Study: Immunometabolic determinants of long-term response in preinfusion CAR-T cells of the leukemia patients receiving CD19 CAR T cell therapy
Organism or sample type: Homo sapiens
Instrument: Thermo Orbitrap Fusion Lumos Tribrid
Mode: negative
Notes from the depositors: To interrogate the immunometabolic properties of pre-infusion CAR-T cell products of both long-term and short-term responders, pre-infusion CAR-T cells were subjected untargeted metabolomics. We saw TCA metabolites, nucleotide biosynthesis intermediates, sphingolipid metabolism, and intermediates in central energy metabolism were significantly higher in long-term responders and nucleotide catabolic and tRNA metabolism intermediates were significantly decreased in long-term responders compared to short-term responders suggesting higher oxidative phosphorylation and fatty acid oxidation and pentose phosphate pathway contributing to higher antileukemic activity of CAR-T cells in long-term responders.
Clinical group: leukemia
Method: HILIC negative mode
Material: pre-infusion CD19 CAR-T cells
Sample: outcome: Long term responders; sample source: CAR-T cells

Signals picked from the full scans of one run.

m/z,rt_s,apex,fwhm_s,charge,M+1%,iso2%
88.0040,615,2.3e5,5,-,-,-
85.0043,616,2.6e5,5,-,-,-
101.0244,616,1.5e5,24,-,-,-
202.0900,617,2.3e5,21,-,-,-
202.0611,617,1.4e5,14,-,-,-
286.8983,617,4.0e4,82,-,-,-
128.0354,618,1.9e5,12,-,-,-
91.0302,620,1.6e5,7,-,-,-
336.8874,621,3.9e4,70,-,-,-
188.9495,621,3.1e4,15,-,-,-
83.0251,623,2.0e5,25,-,-,-
136.0516,623,3.5e4,21,-,-,-
132.0568,623,3.0e4,57,-,-,-
73.0295,624,2.2e5,9,-,-,-
175.0248,624,1.5e5,3,-,-,-
124.1219,625,1.8e5,5,-,-,-
88.0040,627,2.3e5,15,-,-,-
91.0302,627,1.8e5,12,-,-,-
128.0354,628,1.7e5,3,-,-,-
99.0200,628,5.8e4,152,-,-,-
110.0360,628,4.3e4,101,-,-,-
136.0515,628,3.2e4,2,-,-,-
202.0485,629,3.4e4,4,-,-,-
83.0251,631,2.4e5,4,1,5,-
169.0618,633,3.6e4,105,-,-,-
152.0466,633,3.1e4,39,-,-,-
82.0298,633,5.6e4,43,-,-,-
136.0516,633,4.0e4,10,-,-,-
121.0407,633,3.0e4,39,-,-,-
91.0302,634,1.7e5,5,-,-,-
127.0513,634,3.7e4,142,-,-,-
124.0516,634,3.6e4,49,-,-,-
106.0411,634,3.0e5,27,1,6,-
83.0251,634,2.7e5,6,-,-,-
98.0247,634,2.6e5,46,-,-,-
109.0408,634,2.1e5,43,1,6,-
125.0357,634,6.9e4,88,-,-,-
113.0357,634,5.4e4,60,-,-,-
122.0360,634,4.9e4,27,-,-,-
134.0361,634,4.8e4,33,-,-,-
120.0568,634,4.7e4,116,-,-,-
139.0513,634,4.5e4,54,-,-,-
107.0251,634,4.5e4,24,-,-,-
107.0363,634,3.6e4,36,-,-,-
202.0550,634,3.4e4,9,-,-,-
118.0411,634,3.3e4,134,-,-,-
148.0517,634,3.3e4,32,-,-,-
175.0248,636,6.4e4,3,-,-,-
88.0040,637,2.1e5,6,-,-,-
128.0354,638,1.8e5,11,-,-,-
202.0303,638,5.1e4,6,-,-,-
242.9266,638,3.2e4,16,-,-,-
247.9562,639,4.8e4,65,-,-,-
73.0295,640,2.0e5,23,-,-,-
291.9887,640,8.5e4,40,-,-,-
175.0248,640,7.1e4,6,-,-,-
103.0037,640,6.7e4,2,-,-,-
86.0247,640,5.0e4,79,-,-,-
88.0040,640,2.3e5,4,-,-,-
85.0043,641,2.9e5,35,-,-,-
202.0580,641,9.6e4,6,-,-,-
121.0295,642,1.9e5,59,-,-,-
202.0901,642,1.7e5,39,-,-,-
208.9208,642,8.7e4,111,-,-,-
215.9598,642,7.2e4,109,-,-,-
249.9780,642,4.0e4,39,-,-,-
96.9747,643,2.7e4,9,-,-,-
128.0353,643,1.8e5,2,-,-,-
91.0302,644,1.6e5,5,-,-,-
201.6849,644,3.9e4,14,-,-,-
88.0040,645,2.3e5,3,-,-,-
124.1219,645,1.7e5,4,1,8,-
109.0408,645,1.6e5,14,-,-,-
238.8699,645,2.9e4,73,-,-,-
115.0401,646,2.0e5,21,-,-,-
270.8476,646,2.8e4,64,-,-,-
202.0452,647,4.3e4,9,-,-,-
202.1088,647,3.4e4,5,-,-,-
91.0302,648,1.5e5,3,-,-,-
248.8658,648,3.0e4,70,-,-,-
240.8707,649,3.9e4,95,-,-,-
352.8509,649,3.4e4,32,-,-,-
96.9761,649,3.6e4,5,-,-,-
234.9757,650,3.1e5,141,-,-,-
124.1219,650,1.8e5,7,-,-,-
236.9712,650,1.2e5,141,-,-,-
202.0606,650,8.5e4,5,-,-,-
266.9467,650,2.7e4,111,-,-,-
330.8691,651,4.5e4,99,-,-,-
298.9314,651,3.5e4,30,-,-,-
269.9426,651,2.8e4,68,-,-,-
242.9664,652,2.9e4,71,-,-,-
115.0401,652,2.0e5,3,-,-,-
240.9695,652,5.0e4,73,-,-,-
96.9760,652,3.4e4,5,-,-,-
188.9858,653,2.8e4,94,-,-,-
88.0040,655,2.5e5,9,-,-,-
121.0295,655,2.0e5,6,-,-,-
245.9436,655,4.0e4,64,-,-,-
115.0401,657,2.1e5,3,-,-,-
124.1219,658,1.8e5,9,-,-,-
202.4746,658,4.3e4,7,-,-,-
121.0295,658,2.1e5,3,-,-,-
201.6864,660,3.1e4,7,-,-,-
87.0088,661,2.1e5,70,-,-,-
91.0302,661,1.6e5,6,-,-,-
96.9761,661,3.8e4,9,-,-,-
202.0576,662,5.9e4,4,-,-,-
87.0088,665,2.1e5,4,-,-,-
124.0404,665,1.9e5,91,-,-,-
115.0401,666,2.5e5,16,-,-,-
109.0408,666,1.8e5,20,1,6,-
106.0411,667,2.0e5,8,-,-,-
91.0302,667,1.6e5,9,-,-,-
96.9761,667,3.8e4,12,-,-,-
122.0360,667,3.3e4,10,-,-,-
136.0516,667,2.9e4,10,-,-,-
124.0404,668,2.1e5,5,-,-,-
124.1219,668,1.7e5,4,-,-,-
121.0295,669,2.3e5,13,-,-,-
128.0353,671,1.8e5,7,-,-,-
202.0600,671,9.6e4,7,-,-,-
113.0244,674,7.0e4,150,-,-,-
88.0040,674,2.6e5,6,-,-,-
115.0400,674,2.4e5,2,-,-,-
201.6830,674,4.0e4,12,-,-,-
202.0456,675,3.2e4,4,-,-,-
121.0295,675,2.2e5,11,-,-,-
124.0404,675,2.1e5,10,-,-,-
124.1219,675,1.9e5,4,-,-,-
202.0899,675,1.6e5,12,-,-,-
202.0610,675,1.0e5,31,-,-,-
128.0353,677,1.9e5,3,-,-,-
100.0040,678,1.4e5,129,-,-,-
115.0400,679,2.5e5,7,-,-,-
122.0248,679,1.6e5,94,-,-,-
128.0353,680,1.9e5,7,-,-,-
124.1219,681,1.7e5,4,-,-,-
230.9800,681,1.1e5,110,-,-,-
101.0357,681,2.7e4,124,-,-,-
201.6860,682,3.8e4,8,-,-,-
192.9587,683,3.0e4,41,-,-,-
124.0404,684,2.1e5,4,-,-,-
199.0363,685,2.9e4,167,-,-,-
91.0302,685,1.6e5,16,-,-,-
202.0273,685,3.4e4,6,-,-,-
382.8825,685,3.3e4,77,-,-,-
299.0061,686,1.2e5,37,-,-,-
276.9406,686,1.0e5,34,-,-,-
94.0298,686,1.1e5,148,-,-,-
374.9920,686,4.4e4,30,-,-,-
233.9784,687,1.1e5,115,-,-,-
220.9958,687,3.7e4,36,-,-,-
124.0404,687,2.1e5,2,-,-,-
124.1219,687,1.8e5,6,-,-,-
254.9589,687,1.4e5,41,1,7,-
218.0063,687,1.0e5,39,-,-,-
135.0506,687,1.0e5,179,-,-,-
123.0564,687,4.9e4,139,-,-,-
202.9869,687,4.4e4,30,-,-,-
450.9027,687,2.7e4,32,-,-,-
151.0513,688,5.1e4,138,-,-,-
374.9163,688,4.8e4,70,-,-,-
159.0776,688,2.9e4,103,-,-,-
121.0296,688,2.3e5,9,-,-,-
122.0248,688,1.6e5,9,1,9,-
91.0302,688,1.6e5,10,-,-,-
88.0040,689,2.8e5,25,-,-,-
124.0404,690,2.2e5,30,-,-,-
292.9133,690,1.3e5,104,-,-,-
368.8994,690,4.7e4,31,-,-,-
202.0544,690,4.1e4,12,-,-,-
236.9483,690,3.6e4,34,-,-,-
100.0040,690,1.5e5,12,-,-,-
314.9786,690,1.1e5,66,-,-,-
390.9647,690,8.9e4,30,1,15,-
218.9597,690,4.3e4,74,-,-,-
358.9440,690,3.1e4,35,-,-,-
381.0093,690,2.7e4,34,-,-,-
90.0278,691,3.3e4,88,-,-,-
202.0994,692,5.7e4,21,-,-,-
123.0219,692,6.0e4,77,-,-,-
110.0248,693,9.6e4,179,-,-,-
416.0222,693,3.4e4,86,-,-,-
122.0248,693,1.7e5,49,-,-,-
172.8305,693,6.7e4,59,-,-,-
174.8286,693,2.9e4,59,-,-,-
128.0354,694,1.9e5,10,-,-,-
124.1219,694,1.7e5,5,-,-,-
109.0408,694,1.2e5,53,-,-,-
396.9814,694,2.8e4,34,-,-,-
174.9924,694,2.7e4,40,-,-,-
165.0669,694,3.5e4,94,-,-,-
144.0303,695,3.0e4,162,-,-,-
87.0088,696,2.4e5,29,-,-,-
202.0576,696,5.1e4,3,-,-,-
201.6855,696,3.9e4,17,-,-,-
95.0251,697,2.2e5,146,1,6,-
87.0200,698,4.6e4,92,-,-,-
202.0478,698,4.1e4,15,-,-,-
208.9306,698,5.6e4,36,-,-,-
91.0302,699,1.7e5,3,-,-,-
100.0040,699,1.5e5,3,-,-,-
273.9786,699,3.4e4,71,-,-,-
202.4758,699,2.8e4,6,-,-,-
124.1220,700,1.7e5,8,1,7,-
170.8332,700,1.1e5,64,-,-,-
223.0199,700,3.1e4,92,-,-,-
115.0401,700,2.6e5,19,-,-,-
129.0558,700,2.1e5,206,-,-,-
91.0302,700,1.4e5,3,-,-,-
168.8363,700,7.4e4,59,-,-,-
116.9286,701,1.6e5,7,-,-,-
121.0296,702,2.7e5,22,-,-,-
128.0354,705,1.8e5,5,-,-,-
202.0899,705,1.4e5,4,-,-,-
244.8976,705,3.0e4,53,-,-,-
116.9286,705,2.3e5,4,-,-,-
184.8867,705,3.7e4,47,-,-,-
127.0013,706,8.0e4,142,-,-,-
186.8656,706,3.2e4,55,-,-,-
282.9576,706,2.9e4,81,-,-,-
88.0041,707,2.4e5,3,-,-,-
202.4733,708,3.8e4,15,-,-,-
336.8874,708,4.5e4,28,-,-,-
243.0061,709,6.3e4,231,-,-,-
164.8362,710,8.2e4,37,-,-,-
115.0401,711,2.1e5,4,-,-,-
201.6824,711,3.4e4,15,-,-,-
202.0612,711,8.3e4,22,-,-,-
116.9286,712,3.1e5,7,-,-,-
162.8391,712,2.7e5,39,-,-,-
160.8421,712,2.7e5,42,-,-,-
91.0302,712,1.5e5,5,-,-,-
202.0562,712,5.8e4,5,-,-,-
133.0143,712,5.3e4,34,-,-,-
96.9762,713,3.4e4,39,-,-,-
91.0302,715,1.5e5,4,-,-,-
119.0170,717,2.0e5,17,-,-,-
177.9032,717,3.2e4,43,-,-,-
201.6833,720,3.2e4,4,-,-,-
338.8987,720,3.1e4,35,-,-,-
115.0401,720,1.9e5,3,-,-,-
154.9283,720,7.1e4,47,-,-,-
202.0518,720,3.2e4,5,-,-,-
91.0302,721,1.5e5,4,-,-,-
187.8612,722,8.5e4,62,-,-,-
119.0170,723,2.4e5,6,-,-,-
202.0899,723,1.9e5,9,-,-,-
91.0302,723,1.4e5,4,-,-,-
112.9894,723,2.7e4,5,-,-,-
198.9838,724,4.0e4,41,-,-,-
334.8730,724,5.2e4,36,-,-,-
201.6858,724,3.4e4,8,-,-,-
112.9882,725,3.1e4,8,-,-,-
194.0388,725,3.0e4,53,-,-,-
119.0170,725,2.6e5,2,-,-,-
189.8581,726,5.8e4,54,-,-,-
202.0557,726,4.0e4,10,-,-,-
213.8796,727,5.7e4,45,-,-,-
254.9065,727,2.9e4,52,-,-,-
119.0170,729,2.8e5,4,-,-,-
202.0476,731,2.9e4,10,-,-,-
112.9992,732,2.5e5,42,-,-,-
91.0302,732,1.4e5,12,-,-,-
202.0518,733,3.6e4,4,-,-,-
210.9313,734,7.3e4,54,-,-,-
286.9119,735,3.1e4,45,-,-,-
370.8687,736,5.4e4,26,-,-,-
202.0899,737,1.5e5,4,-,-,-
208.9344,738,1.7e5,70,-,-,-
106.0411,738,6.1e4,3,-,-,-
201.6829,739,3.7e4,11,-,-,-
202.0894,741,1.4e5,4,-,-,-
201.6859,741,3.9e4,5,-,-,-
202.0480,741,3.7e4,3,-,-,-
434.8613,742,5.0e4,75,-,-,-
115.0401,742,1.8e5,17,-,-,-
181.9473,742,5.2e4,54,-,-,-
202.0581,743,6.0e4,15,-,-,-
314.8734,744,3.4e4,63,-,-,-
202.0611,744,9.1e4,11,-,-,-
202.0518,744,3.6e4,8,-,-,-
202.0898,749,2.0e5,12,-,-,-
214.8796,749,2.8e4,44,-,-,-
227.2014,750,2.9e4,183,-,-,-
202.0994,751,4.9e4,10,-,-,-
202.0485,752,3.4e4,5,-,-,-
257.8190,752,2.7e4,78,-,-,-
112.9893,753,5.1e4,6,-,-,-
202.4720,754,3.2e4,6,-,-,-
202.0643,757,2.0e5,10,-,-,-
91.0302,761,1.3e5,21,-,-,-
202.0525,761,4.9e4,11,-,-,-
112.9892,763,5.6e4,4,-,-,-
106.0411,763,2.7e4,3,-,-,-
91.0302,766,1.3e5,9,-,-,-
202.0580,766,6.3e4,6,-,-,-
115.0401,766,1.8e5,22,-,-,-
202.0899,774,2.1e5,9,-,-,-
112.9892,774,6.4e4,3,-,-,-
201.6826,774,3.6e4,7,-,-,-
112.9992,776,2.3e5,5,-,-,-
91.0302,776,1.2e5,9,-,-,-
202.0611,777,8.8e4,11,-,-,-
202.0390,777,2.9e4,5,-,-,-
201.9067,781,3.5e4,48,-,-,-
202.0578,785,7.5e4,8,-,-,-
201.6825,785,5.0e4,6,-,-,-
112.9992,789,2.5e5,22,-,-,-
202.0366,790,3.0e4,6,-,-,-
202.0400,790,3.0e4,6,-,-,-
201.3520,792,2.9e4,32,-,-,-
115.0401,792,1.9e5,21,-,-,-
116.9342,792,3.6e4,8,-,-,-
112.9879,793,8.0e4,4,-,-,-
202.0608,794,9.5e4,6,-,-,-
202.4754,794,4.5e4,6,-,-,-
125.9000,796,3.5e4,19,-,-,-
169.8340,797,3.0e4,39,-,-,-
112.9892,798,8.7e4,15,-,-,-
116.9340,798,3.4e4,5,-,-,-
202.0993,799,7.3e4,14,-,-,-
202.0898,800,2.6e5,20,-,-,-
202.0878,800,2.0e5,11,-,-,-
132.8679,802,2.0e5,2,-,-,-
134.8653,802,1.3e5,2,-,-,-
370.8687,802,7.7e4,2,-,-,-
235.9536,802,6.1e4,8,-,-,-
136.8630,802,5.3e4,5,-,-,-
248.0799,802,5.2e4,3,-,-,-
329.1612,802,3.0e4,8,-,-,-
278.9972,802,2.7e4,12,-,-,-
326.1877,802,2.7e4,10,-,-,-
178.2927,803,2.7e4,11,-,-,-
202.0555,803,6.9e4,8,-,-,-
125.9000,804,4.1e4,28,-,-,-
116.9344,804,3.9e4,16,-,-,-
202.0369,804,3.4e4,13,-,-,-
202.0900,805,2.7e5,6,-,-,-
201.6837,805,1.1e5,3,-,-,-
112.9992,808,2.3e5,6,-,-,-
202.4739,808,7.3e4,13,3,47,-
201.3519,808,3.6e4,11,-,-,-
202.1087,808,3.0e4,2,-,-,-
202.0612,808,1.6e5,11,-,-,-
75.0087,809,3.1e5,2,-,-,-
202.0578,810,1.7e5,8,-,-,-
75.0087,812,3.1e5,9,-,-,-
202.0579,813,8.7e4,6,-,-,-
202.0479,813,5.2e4,6,-,-,-
202.1055,814,5.1e4,12,-,-,-
155.0093,814,2.7e4,22,-,-,-
112.9893,817,9.1e4,7,-,-,-
202.0609,819,1.7e5,6,-,-,-
202.0486,821,5.9e4,4,-,-,-
112.9810,821,2.9e4,5,-,-,-
116.9343,822,4.0e4,11,-,-,-
299.0185,823,2.9e4,79,-,-,-
112.9991,823,2.4e5,38,-,-,-
115.0401,823,2.0e5,25,-,-,-
202.0995,823,9.2e4,18,-,-,-
75.0087,824,3.1e5,8,-,-,-
112.9892,824,9.2e4,3,-,-,-
202.0273,826,2.8e4,4,-,-,-
155.0091,826,2.7e4,4,-,-,-
112.9894,827,1.1e5,4,-,-,-
125.8999,828,3.6e4,4,-,-,-
202.1026,829,5.4e4,6,-,-,-
116.9342,831,4.0e4,6,-,-,-
125.8999,831,3.2e4,4,-,-,-
112.9892,833,1.0e5,3,-,-,-
202.1094,833,2.9e4,12,-,-,-
75.0087,834,3.1e5,7,-,-,-
116.9343,834,3.8e4,8,-,-,-
201.6851,835,6.8e4,5,-,-,-
125.8999,835,3.9e4,6,-,-,-
202.4728,836,5.8e4,27,-,-,-
326.1107,838,2.9e4,66,-,-,-
116.9344,841,4.4e4,15,-,-,-
178.2922,842,3.4e4,17,-,-,-
202.1021,843,3.2e4,2,-,-,-
202.0409,844,4.0e4,6,-,-,-
129.0557,844,2.1e5,69,-,-,-
202.8094,844,3.8e4,28,-,-,-
155.0093,844,2.8e4,15,-,-,-
202.0612,845,1.8e5,7,-,-,-
202.0514,845,7.0e4,6,-,-,-
202.1200,845,3.6e4,7,-,-,-
201.6833,846,6.8e4,14,-,-,-
112.9821,849,3.5e4,4,-,-,-
202.0485,850,4.8e4,7,-,-,-
202.0441,850,3.3e4,6,-,-,-
202.1135,850,3.3e4,6,-,-,-
202.0602,851,1.5e5,14,-,-,-
202.0888,852,2.7e5,9,-,-,-
288.0015,855,2.7e4,7,-,-,-
202.0895,855,3.1e5,11,-,-,-
201.6859,856,6.0e4,15,-,-,-
112.9991,857,2.3e5,11,-,-,-
